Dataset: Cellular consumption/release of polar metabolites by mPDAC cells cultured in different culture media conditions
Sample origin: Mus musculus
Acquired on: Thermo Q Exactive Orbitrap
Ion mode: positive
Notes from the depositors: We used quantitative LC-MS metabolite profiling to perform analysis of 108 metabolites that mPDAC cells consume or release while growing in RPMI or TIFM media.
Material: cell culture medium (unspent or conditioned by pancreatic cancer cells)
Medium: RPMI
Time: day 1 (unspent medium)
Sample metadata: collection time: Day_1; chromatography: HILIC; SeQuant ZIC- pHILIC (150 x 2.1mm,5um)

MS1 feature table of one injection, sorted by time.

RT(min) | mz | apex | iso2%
5.57 | 206.123 | 5.8e4 | -
5.57 | 74.237 | 4.8e4 | -
5.57 | 150.226 | 4.3e4 | -
5.58 | 183.106 | 1.0e5 | -
5.58 | 335.080 | 7.4e4 | -
5.58 | 553.918 | 7.3e4 | -
5.58 | 326.197 | 7.0e4 | -
5.58 | 464.337 | 5.6e4 | -
5.58 | 120.066 | 5.0e4 | -
5.58 | 228.233 | 4.8e4 | -
5.60 | 187.058 | 1.5e5 | -
5.60 | 139.098 | 9.8e4 | -
5.60 | 317.141 | 7.6e4 | -
5.60 | 315.166 | 6.3e4 | -
5.60 | 159.113 | 6.0e4 | -
5.60 | 205.119 | 5.8e4 | -
5.60 | 188.481 | 4.3e4 | -
5.62 | 192.143 | 1.2e5 | -
5.62 | 220.134 | 8.6e4 | -
5.62 | 139.018 | 7.7e4 | -
5.62 | 106.537 | 7.5e4 | -
5.62 | 173.093 | 7.3e4 | -
5.62 | 103.087 | 6.5e4 | -
5.62 | 184.118 | 6.4e4 | -
5.62 | 271.363 | 4.2e4 | -
5.64 | 189.074 | 2.4e5 | -
5.64 | 135.067 | 1.1e5 | -
5.64 | 163.108 | 5.6e4 | -
5.64 | 224.129 | 5.4e4 | -
5.64 | 212.150 | 5.2e4 | -
5.67 | 145.118 | 2.0e5 | -
5.67 | 278.150 | 1.4e5 | -
5.67 | 302.148 | 8.0e4 | -
5.67 | 168.946 | 5.0e4 | -
5.69 | 211.130 | 6.2e5 | -
5.69 | 258.134 | 5.5e5 | -
5.69 | 656.893 | 8.5e4 | -
5.69 | 512.417 | 5.3e4 | -
5.69 | 147.077 | 4.9e4 | -
5.69 | 156.102 | 4.5e4 | -
5.69 | 822.686 | 4.2e4 | -
5.71 | 158.082 | 2.0e5 | -
5.71 | 172.153 | 6.1e4 | -
5.71 | 266.183 | 5.3e4 | -
5.71 | 385.326 | 4.8e4 | -
5.71 | 136.062 | 4.1e4 | -
5.73 | 274.142 | 4.2e5 | -
5.73 | 233.112 | 2.2e5 | -
5.73 | 149.083 | 9.4e4 | -
5.73 | 294.207 | 7.4e4 | -
5.73 | 294.109 | 7.3e4 | -
5.73 | 320.152 | 5.7e4 | -
5.75 | 159.560 | 9.4e4 | -
5.75 | 231.125 | 5.3e4 | -
5.75 | 278.212 | 5.0e4 | -
5.75 | 419.316 | 4.9e4 | -
5.75 | 234.134 | 4.3e4 | -
5.77 | 230.139 | 5.5e5 | -
5.77 | 73.538 | 1.6e5 | -
5.77 | 216.135 | 1.3e5 | -
5.77 | 190.050 | 6.8e4 | -
5.77 | 226.108 | 5.5e4 | -
5.77 | 194.103 | 5.2e4 | -
5.77 | 159.621 | 4.9e4 | -
5.79 | 212.129 | 1.2e5 | -
5.79 | 398.129 | 8.1e4 | -
5.79 | 397.198 | 8.0e4 | -
5.79 | 320.109 | 7.7e4 | -
5.79 | 135.115 | 7.0e4 | -
5.79 | 372.133 | 6.8e4 | -
5.79 | 181.100 | 5.8e4 | -
5.79 | 668.272 | 4.9e4 | -
5.79 | 291.169 | 4.6e4 | -
5.79 | 125.108 | 4.4e4 | -
5.79 | 192.139 | 4.3e4 | -
5.81 | 316.137 | 4.6e5 | -
5.81 | 248.150 | 2.5e5 | -
5.81 | 199.108 | 9.1e4 | -
5.81 | 98.072 | 5.3e4 | -
5.81 | 151.087 | 4.3e4 | -
5.83 | 294.173 | 3.5e5 | -
5.83 | 294.169 | 2.7e5 | -
5.83 | 189.089 | 2.0e5 | -
5.83 | 203.115 | 7.8e4 | -
5.83 | 294.102 | 7.0e4 | -
5.83 | 338.119 | 7.0e4 | -
5.83 | 553.936 | 6.6e4 | -
5.83 | 364.343 | 5.8e4 | -
5.83 | 258.141 | 5.5e4 | -
5.83 | 186.113 | 5.3e4 | -
5.83 | 218.139 | 4.7e4 | -
5.83 | 205.119 | 4.6e4 | -
5.83 | 166.117 | 4.5e4 | -
5.83 | 280.155 | 4.2e4 | -
5.83 | 146.093 | 4.1e4 | -
5.84 | 307.142 | 4.8e5 | -
5.84 | 294.133 | 1.4e5 | -
5.84 | 142.134 | 8.2e4 | -
5.84 | 157.170 | 8.1e4 | -
5.84 | 934.499 | 8.0e4 | -
5.84 | 89.079 | 6.3e4 | -
5.84 | 496.422 | 6.1e4 | -
5.84 | 212.106 | 4.9e4 | -
5.84 | 165.042 | 4.3e4 | -
5.86 | 294.182 | 7.3e4 | -
5.86 | 164.067 | 5.7e4 | -
5.86 | 125.091 | 5.3e4 | -
5.89 | 187.121 | 1.6e5 | -
5.89 | 213.124 | 7.8e4 | -
5.89 | 159.503 | 5.9e4 | -
5.89 | 500.892 | 5.4e4 | -
5.89 | 238.200 | 5.3e4 | -
5.89 | 256.176 | 4.6e4 | -
5.90 | 159.090 | 5.5e5 | -
5.90 | 143.060 | 5.4e5 | -
5.90 | 141.060 | 4.0e5 | -
5.90 | 400.888 | 1.4e5 | -
5.90 | 305.100 | 1.0e5 | -
5.90 | 444.895 | 6.0e4 | -
5.90 | 163.108 | 5.6e4 | -
5.90 | 208.133 | 4.6e4 | -
5.92 | 183.090 | 4.9e5 | -
5.92 | 180.019 | 2.3e5 | -
5.92 | 152.071 | 6.5e4 | -
5.94 | 280.140 | 5.9e5 | -
5.94 | 347.094 | 2.1e5 | -
5.94 | 148.118 | 1.1e5 | -
5.94 | 141.066 | 5.6e4 | -
5.96 | 142.057 | 2.8e5 | -
5.96 | 142.079 | 1.2e5 | -
5.96 | 134.081 | 9.0e4 | -
5.96 | 191.165 | 7.6e4 | -
5.96 | 239.130 | 4.9e4 | -
5.96 | 183.161 | 4.8e4 | -
5.96 | 232.191 | 4.6e4 | -
5.98 | 162.076 | 8.3e4 | -
5.98 | 187.108 | 8.2e4 | -
5.98 | 170.129 | 8.0e4 | -
5.98 | 272.152 | 6.0e4 | -
6.00 | 210.113 | 7.8e4 | -
6.00 | 300.202 | 7.7e4 | -
6.00 | 152.945 | 6.8e4 | -
6.00 | 344.229 | 5.4e4 | -
6.02 | 195.135 | 4.5e5 | -
6.02 | 398.374 | 1.8e5 | -
6.02 | 394.353 | 1.4e5 | -
6.02 | 246.243 | 1.4e5 | -
6.02 | 121.072 | 1.4e5 | -
6.02 | 553.894 | 1.3e5 | -
6.02 | 247.140 | 7.7e4 | -
6.04 | 216.059 | 1.6e5 | -
6.06 | 336.327 | 2.0e5 | -
6.06 | 440.386 | 1.6e5 | -
6.08 | 201.160 | 4.9e5 | -
6.08 | 638.261 | 3.2e5 | -
6.08 | 553.934 | 2.2e5 | -
6.08 | 335.097 | 2.2e5 | -
6.08 | 154.045 | 1.5e5 | -
6.08 | 424.009 | 1.5e5 | -
6.08 | 256.784 | 1.2e5 | -
6.08 | 99.431 | 1.2e5 | -
6.08 | 97.533 | 1.1e5 | -
6.10 | 176.066 | 5.8e5 | -
6.10 | 313.176 | 3.5e5 | -
6.10 | 218.123 | 3.3e5 | -
6.10 | 75.032 | 2.8e5 | -
6.10 | 329.143 | 1.8e5 | -
6.10 | 159.505 | 1.8e5 | -
6.10 | 73.029 | 1.7e5 | -
6.10 | 184.731 | 1.6e5 | -
6.10 | 168.069 | 1.5e5 | -
6.10 | 753.773 | 1.5e5 | -
6.10 | 188.129 | 1.3e5 | -
6.10 | 128.071 | 1.2e5 | -
6.10 | 113.241 | 1.2e5 | -
6.10 | 81.562 | 1.2e5 | -
6.10 | 86.032 | 1.2e5 | -
6.10 | 75.805 | 1.1e5 | -
6.10 | 205.905 | 1.0e5 | -
6.10 | 94.340 | 9.3e4 | -
6.10 | 82.647 | 8.6e4 | -
6.12 | 166.098 | 5.9e5 | -
6.12 | 212.085 | 2.9e5 | -
6.12 | 662.504 | 2.3e5 | -
6.12 | 350.414 | 2.3e5 | -
6.12 | 177.070 | 2.0e5 | -
6.12 | 294.444 | 1.8e5 | -
6.12 | 261.059 | 1.8e5 | -
6.12 | 250.889 | 1.8e5 | -
6.12 | 216.327 | 1.8e5 | -
6.12 | 263.197 | 1.7e5 | -
6.12 | 352.322 | 1.7e5 | -
6.12 | 129.076 | 1.5e5 | -
6.12 | 226.108 | 1.2e5 | -
6.12 | 125.920 | 1.2e5 | -
6.12 | 261.161 | 1.2e5 | -
6.12 | 98.822 | 1.2e5 | -
6.12 | 96.145 | 1.1e5 | -
6.12 | 86.420 | 1.0e5 | -
6.12 | 74.219 | 9.7e4 | -
6.12 | 73.610 | 9.1e4 | -
6.12 | 98.915 | 8.0e4 | -
6.14 | 202.099 | 6.3e5 | -
6.14 | 159.562 | 4.0e5 | -
6.14 | 277.200 | 2.7e5 | -
6.14 | 238.181 | 2.2e5 | -
6.14 | 424.003 | 1.9e5 | -
6.14 | 294.448 | 1.9e5 | -
6.14 | 168.776 | 1.9e5 | -
6.14 | 92.482 | 1.9e5 | -
6.14 | 469.809 | 1.7e5 | -
6.14 | 826.718 | 1.7e5 | -
6.14 | 383.218 | 1.6e5 | -
6.14 | 798.695 | 1.6e5 | -
6.14 | 341.050 | 1.6e5 | -
6.14 | 98.817 | 1.6e5 | -
6.14 | 162.562 | 1.6e5 | -
6.14 | 197.555 | 1.6e5 | -
6.14 | 325.179 | 1.6e5 | -
6.14 | 303.229 | 1.5e5 | -
6.14 | 167.045 | 1.5e5 | -
6.14 | 211.763 | 1.5e5 | -
6.14 | 240.171 | 1.5e5 | -
6.14 | 586.864 | 1.4e5 | -
6.14 | 264.964 | 1.4e5 | -
6.14 | 109.809 | 1.4e5 | -
6.14 | 360.179 | 1.4e5 | -
6.14 | 117.451 | 1.4e5 | -
6.14 | 119.329 | 1.3e5 | -
6.14 | 74.217 | 1.3e5 | -
6.14 | 115.618 | 1.3e5 | -
6.14 | 192.272 | 1.3e5 | -
6.14 | 165.626 | 1.3e5 | -
6.14 | 213.124 | 1.2e5 | -
6.14 | 506.439 | 1.2e5 | -
6.14 | 287.219 | 1.2e5 | -
6.14 | 74.236 | 1.1e5 | -
6.14 | 90.458 | 1.1e5 | -
6.14 | 85.199 | 1.1e5 | -
6.14 | 82.284 | 9.9e4 | -
6.14 | 87.603 | 9.7e4 | -
6.14 | 85.230 | 9.6e4 | -
6.14 | 84.881 | 8.8e4 | -
6.16 | 469.437 | 5.7e5 | -
6.16 | 824.702 | 2.1e5 | -
6.16 | 522.380 | 1.9e5 | -
6.16 | 192.066 | 1.8e5 | -
6.16 | 753.793 | 1.7e5 | -
6.16 | 222.118 | 1.6e5 | -
6.16 | 256.780 | 1.5e5 | -
6.16 | 89.217 | 1.5e5 | -
6.16 | 146.713 | 1.5e5 | -
6.16 | 115.979 | 1.3e5 | -
6.16 | 271.361 | 1.3e5 | -
6.16 | 463.638 | 1.3e5 | -
6.16 | 188.445 | 1.2e5 | -
6.16 | 98.002 | 1.2e5 | -
6.16 | 102.889 | 1.2e5 | -
6.16 | 78.099 | 8.2e4 | -
6.16 | 74.206 | 7.8e4 | -
6.18 | 144.103 | 2.9e5 | -
6.18 | 523.462 | 2.1e5 | -
6.18 | 350.418 | 2.0e5 | -
6.18 | 213.094 | 2.0e5 | -
6.18 | 159.622 | 1.9e5 | -
6.18 | 152.074 | 1.7e5 | -
6.18 | 310.311 | 1.6e5 | -
6.18 | 315.159 | 1.6e5 | -
6.18 | 444.271 | 1.6e5 | -
6.18 | 354.046 | 1.6e5 | -
6.18 | 301.950 | 1.4e5 | -
6.18 | 264.962 | 1.2e5 | -
6.18 | 94.785 | 1.2e5 | -
6.18 | 437.019 | 1.2e5 | -
6.18 | 115.955 | 1.1e5 | -
6.18 | 176.483 | 1.1e5 | -
6.18 | 79.115 | 9.2e4 | -
6.18 | 74.539 | 8.4e4 | -
6.20 | 371.238 | 5.8e5 | -
6.20 | 237.137 | 4.7e5 | -
6.20 | 134.118 | 4.5e5 | -
6.20 | 91.113 | 3.2e5 | -
6.20 | 159.565 | 2.7e5 | -
6.20 | 155.091 | 2.5e5 | -
6.20 | 135.110 | 2.4e5 | -
6.20 | 274.700 | 2.1e5 | -
6.20 | 132.075 | 2.1e5 | -
6.20 | 243.182 | 2.0e5 | -
6.20 | 232.649 | 1.5e5 | -
6.20 | 224.324 | 1.4e5 | -
6.20 | 85.212 | 1.4e5 | -
6.20 | 98.827 | 1.3e5 | -
6.20 | 638.338 | 1.3e5 | -
6.20 | 98.829 | 1.2e5 | -
6.20 | 454.005 | 1.1e5 | -
6.20 | 173.116 | 9.5e4 | -
6.22 | 237.197 | 4.2e5 | -
6.22 | 132.062 | 4.2e5 | -
6.22 | 203.103 | 2.3e5 | -
6.22 | 306.182 | 1.9e5 | -
6.22 | 215.095 | 1.8e5 | -
6.22 | 245.196 | 1.5e5 | -
6.22 | 198.113 | 1.4e5 | -
6.22 | 74.223 | 1.2e5 | -
6.22 | 221.039 | 1.2e5 | -
6.22 | 98.823 | 1.0e5 | -
6.24 | 132.078 | 3.5e5 | -
6.24 | 384.323 | 2.1e5 | -
6.24 | 680.480 | 1.7e5 | -
6.24 | 356.372 | 1.6e5 | -
6.24 | 586.852 | 1.3e5 | -
6.24 | 242.159 | 8.5e4 | -
6.26 | 156.077 | 3.1e5 | -
6.26 | 424.077 | 2.3e5 | -
6.26 | 172.097 | 1.8e5 | -
6.26 | 244.191 | 1.7e5 | -
6.26 | 174.088 | 1.3e5 | -
6.26 | 700.627 | 1.2e5 | -
6.26 | 259.191 | 8.9e4 | -
6.26 | 258.134 | 8.5e4 | -
6.28 | 193.134 | 3.4e5 | -
6.28 | 173.137 | 1.8e5 | -
6.28 | 332.186 | 1.7e5 | -
6.28 | 261.044 | 1.7e5 | -
6.28 | 186.149 | 6.3e4 | -
6.30 | 220.134 | 1.4e5 | -
6.30 | 208.128 | 1.1e5 | -
6.30 | 107.967 | 1.1e5 | -
6.30 | 192.160 | 9.7e4 | -
6.30 | 103.087 | 8.4e4 | -
6.32 | 148.097 | 1.8e5 | -
6.32 | 400.888 | 1.4e5 | -
6.32 | 158.082 | 1.2e5 | -
6.34 | 191.104 | 1.7e5 | -
6.34 | 148.071 | 1.7e5 | -
6.34 | 246.243 | 7.7e4 | -
6.36 | 290.122 | 1.5e5 | -
6.36 | 162.105 | 1.2e5 | -
6.36 | 152.071 | 1.2e5 | -
6.36 | 142.086 | 7.2e4 | -
6.38 | 161.097 | 1.2e5 | -
6.38 | 247.167 | 7.2e4 | -
6.40 | 109.124 | 1.2e5 | -
6.42 | 342.203 | 1.3e5 | -
6.42 | 362.086 | 5.2e4 | -
6.44 | 354.337 | 2.5e5 | -
6.44 | 134.082 | 9.1e4 | -
6.44 | 168.077 | 8.9e4 | -
6.44 | 314.180 | 7.9e4 | -
6.46 | 274.275 | 2.7e5 | -
6.46 | 213.154 | 2.5e5 | -
6.46 | 189.149 | 1.2e5 | -
6.46 | 416.216 | 1.1e5 | -
6.46 | 262.125 | 6.5e4 | -
6.48 | 162.076 | 4.7e5 | -
6.48 | 210.080 | 3.1e5 | -
6.48 | 176.093 | 2.3e5 | -
6.48 | 136.043 | 1.8e5 | -
6.48 | 129.102 | 1.5e5 | -
6.48 | 120.084 | 1.4e5 | -
6.50 | 106.087 | 3.3e5 | -
6.50 | 214.100 | 3.3e5 | -
6.50 | 166.090 | 3.2e5 | -
6.50 | 150.067 | 2.5e5 | -
6.50 | 154.045 | 1.8e5 | -
6.50 | 169.097 | 1.2e5 | -
6.52 | 295.105 | 2.2e5 | -
6.54 | 152.048 | 5.6e5 | -
6.54 | 865.320 | 2.1e5 | -
6.54 | 522.379 | 1.9e5 | -
6.56 | 344.194 | 3.3e5 | -
6.56 | 112.087 | 2.6e5 | -
6.56 | 159.624 | 2.6e5 | -
6.56 | 523.458 | 2.3e5 | -
6.56 | 514.313 | 2.2e5 | -
6.56 | 506.438 | 1.8e5 | -
6.56 | 129.066 | 1.7e5 | -
6.56 | 824.701 | 1.7e5 | -
6.56 | 184.731 | 1.7e5 | -
6.56 | 121.251 | 1.5e5 | -
6.56 | 74.228 | 1.5e5 | -
6.56 | 85.261 | 1.5e5 | -
6.56 | 196.081 | 1.4e5 | -
6.56 | 99.431 | 1.3e5 | -
6.56 | 86.420 | 1.3e5 | -
6.56 | 74.227 | 1.2e5 | -
6.56 | 85.211 | 1.2e5 | -
6.58 | 272.135 | 3.6e5 | -
6.58 | 214.100 | 3.1e5 | -
6.58 | 257.150 | 3.0e5 | -
6.58 | 213.094 | 2.7e5 | -
6.58 | 85.207 | 2.1e5 | -
6.58 | 75.032 | 2.1e5 | -
6.58 | 159.505 | 2.1e5 | -
6.58 | 250.890 | 2.0e5 | -
6.58 | 228.124 | 1.9e5 | -
6.58 | 216.327 | 1.8e5 | -
6.58 | 865.334 | 1.8e5 | -
6.58 | 325.179 | 1.7e5 | -
6.58 | 517.422 | 1.7e5 | -
